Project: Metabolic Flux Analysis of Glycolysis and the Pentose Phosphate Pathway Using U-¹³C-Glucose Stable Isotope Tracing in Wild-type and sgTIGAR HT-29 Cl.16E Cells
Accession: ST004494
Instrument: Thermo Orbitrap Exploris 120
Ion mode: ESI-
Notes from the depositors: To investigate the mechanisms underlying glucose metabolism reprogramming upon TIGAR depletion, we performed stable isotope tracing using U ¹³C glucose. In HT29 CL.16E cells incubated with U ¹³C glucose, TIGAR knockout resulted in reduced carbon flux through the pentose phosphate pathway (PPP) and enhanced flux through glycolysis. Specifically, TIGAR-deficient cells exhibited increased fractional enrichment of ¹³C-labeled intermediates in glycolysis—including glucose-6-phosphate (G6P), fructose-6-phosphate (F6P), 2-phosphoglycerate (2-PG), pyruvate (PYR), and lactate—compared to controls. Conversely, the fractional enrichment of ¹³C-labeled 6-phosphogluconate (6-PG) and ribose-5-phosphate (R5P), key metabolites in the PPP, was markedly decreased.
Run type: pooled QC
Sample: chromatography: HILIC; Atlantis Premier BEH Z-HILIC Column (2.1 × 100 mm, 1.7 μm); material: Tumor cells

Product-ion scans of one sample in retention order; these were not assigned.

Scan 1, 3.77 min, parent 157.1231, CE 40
59.0139 <100>

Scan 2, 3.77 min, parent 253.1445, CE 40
100.8918 <3>,
153.1094 <3>,
154.9769 <3>,
177.9266 <2>,
201.0713 <33>,
202.0788 <100>,
202.1553 <3>,
203.0869 <85>,
209.1542 <5>

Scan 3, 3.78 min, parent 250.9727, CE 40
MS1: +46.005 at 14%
78.9593 <19>,
84.9906 <16>,
139.9868 <3>,
152.9962 <58>,
162.9465 <3>,
201.0713 <27>,
202.0788 <100>,
203.0872 <75>,
250.9759 <4>

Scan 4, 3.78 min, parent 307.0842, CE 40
201.0719 <29>,
202.0788 <100>,
202.1031 <6>,
203.0871 <93>,
247.0628 <3>

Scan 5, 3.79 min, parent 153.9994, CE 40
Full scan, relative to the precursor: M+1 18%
53.1334 <17>,
60.1441 <19>,
77.5865 <21>,
78.9589 <97>,
101.1295 <18>,
107.8378 <20>,
153.9993 <100>

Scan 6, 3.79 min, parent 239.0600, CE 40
59.0139 <100>,
141.0170 <25>,
201.0721 <10>,
202.0788 <37>,
203.0868 <28>,
223.0284 <9>

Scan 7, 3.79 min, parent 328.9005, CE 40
59.0139 <40>,
132.9465 <56>,
156.9911 <5>,
162.9835 <3>,
201.0713 <27>,
202.0575 <2>,
202.0788 <100>,
203.0872 <83>,
230.0605 <3>

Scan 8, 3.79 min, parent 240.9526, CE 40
59.0103 <5>,
59.0139 <34>,
120.9130 <3>,
141.0172 <4>,
201.0721 <26>,
202.0788 <100>,
203.0873 <79>,
225.0269 <3>

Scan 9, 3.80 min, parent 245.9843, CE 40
63.0526 <3>,
86.0069 <8>,
136.0781 <3>,
148.0081 <9>,
201.0719 <28>,
202.0788 <100>,
203.0869 <85>

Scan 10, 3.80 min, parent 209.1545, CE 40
71.0879 <3>,
121.0299 <5>,
201.0713 <26>,
202.0788 <100>,
202.9797 <3>,
203.0871 <82>,
209.1553 <10>

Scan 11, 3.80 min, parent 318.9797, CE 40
102.0745 <3>,
201.0720 <32>,
202.0788 <100>,
203.0871 <74>,
241.2387 <3>

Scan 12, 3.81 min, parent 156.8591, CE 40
59.0138 <100>

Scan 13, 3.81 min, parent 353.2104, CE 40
59.0139 <100>,
156.9910 <29>

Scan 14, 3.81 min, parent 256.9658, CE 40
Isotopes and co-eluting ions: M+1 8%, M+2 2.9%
59.0139 <100>,
61.0181 <2>,
156.9911 <6>,
158.9893 <4>,
201.0713 <7>,
202.0788 <20>,
203.0871 <18>

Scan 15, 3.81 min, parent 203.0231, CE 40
59.0139 <100>,
83.9255 <4>,
103.0422 <5>,
201.0716 <51>,
203.0247 <14>

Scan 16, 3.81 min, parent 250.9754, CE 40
78.9591 <4>,
84.9907 <17>,
85.9085 <3>,
96.9195 <3>,
152.9955 <13>,
201.0719 <31>,
202.0788 <100>,
203.0512 <4>,
203.0872 <80>

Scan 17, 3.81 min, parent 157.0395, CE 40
59.0139 <100>

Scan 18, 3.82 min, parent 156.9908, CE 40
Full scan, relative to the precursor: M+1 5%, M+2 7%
59.0139 <100>

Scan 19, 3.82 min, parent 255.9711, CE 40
59.0139 <100>,
60.0172 <53>,
156.9916 <5>,
157.9942 <7>,
201.0713 <19>,
202.0788 <64>,
203.0869 <55>,
252.1029 <2>

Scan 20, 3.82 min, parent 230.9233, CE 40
59.0139 <6>,
132.9464 <6>,
201.0714 <38>,
202.0788 <100>,
203.0871 <89>

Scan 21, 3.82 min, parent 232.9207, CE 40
52.0513 <4>,
59.0138 <6>,
166.9716 <3>,
192.1949 <3>,
201.0714 <25>,
202.0788 <100>,
202.9772 <4>,
203.0869 <81>

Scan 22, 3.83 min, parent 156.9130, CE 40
59.0139 <100>

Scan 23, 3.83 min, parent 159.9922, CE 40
59.0139 <62>,
60.0172 <55>,
61.0184 <4>,
61.9884 <100>,
62.0214 <6>,
66.0100 <9>,
75.9720 <3>,
117.0209 <4>,
118.0163 <6>,
133.0270 <43>

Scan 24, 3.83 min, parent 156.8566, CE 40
59.0138 <100>

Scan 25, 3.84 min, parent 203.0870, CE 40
59.0139 <76>,
201.0713 <39>,
203.0870 <100>

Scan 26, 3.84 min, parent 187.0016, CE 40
70.0234 <14>,
89.0244 <100>,
125.0975 <27>

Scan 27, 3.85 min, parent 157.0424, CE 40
59.0139 <100>

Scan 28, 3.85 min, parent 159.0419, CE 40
59.0139 <100>,
61.0181 <6>,
114.9204 <3>

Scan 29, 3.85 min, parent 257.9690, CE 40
59.0139 <10>,
60.0172 <6>,
61.9884 <5>,
69.9257 <3>,
158.0316 <4>,
201.0714 <29>,
202.0788 <100>,
203.0869 <74>

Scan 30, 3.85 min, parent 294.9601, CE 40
59.0139 <38>,
62.0678 <4>,
95.9184 <4>,
96.9373 <4>,
156.9918 <8>,
201.0718 <24>,
202.0788 <100>,
203.0873 <81>,
203.1622 <4>
